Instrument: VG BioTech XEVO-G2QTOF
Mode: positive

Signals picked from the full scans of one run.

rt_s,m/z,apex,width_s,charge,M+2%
655,284.911,1.3e2,6,-,-
655,97.100,1.3e2,12,-,-
655,247.235,1.1e2,3,-,-
656,526.427,3.1e2,9,-,-
656,399.258,2.3e2,8,-,-
656,373.261,2.1e2,7,-,-
656,702.534,2.0e2,6,-,-
656,189.127,1.7e2,4,-,-
656,570.474,1.5e2,10,-,-
656,167.102,1.5e2,7,-,-
656,634.448,1.4e2,9,-,-
656,127.111,1.3e2,10,-,-
656,399.239,1.1e2,8,-,-
657,233.154,3.3e2,4,-,-
657,167.106,2.9e2,6,-,-
657,407.249,2.6e2,5,-,-
657,459.295,2.4e2,6,-,-
657,124.085,2.4e2,6,-,-
657,289.178,2.4e2,5,-,-
657,195.125,1.3e2,4,-,-
657,811.502,1.1e2,8,-,-
659,371.258,3.5e2,8,-,-
659,110.019,3.2e2,11,-,-
659,614.488,2.3e2,12,-,-
659,679.456,2.3e2,13,-,-
659,377.196,2.0e2,7,-,-
659,378.334,2.0e2,7,-,-
659,223.987,1.8e2,6,-,-
659,137.130,1.5e2,8,-,-
660,282.254,3.2e2,12,-,-
660,237.225,2.2e2,6,-,-
660,665.413,1.6e2,7,-,-
660,384.346,1.4e2,8,-,-
660,309.223,1.2e2,12,-,-
660,111.519,1.1e2,7,-,-
660,354.407,3.4e2,20,-,-
660,251.184,3.0e2,8,-,-
660,195.121,2.7e2,4,-,-
660,316.200,2.4e2,10,-,-
660,151.095,2.4e2,14,-,-
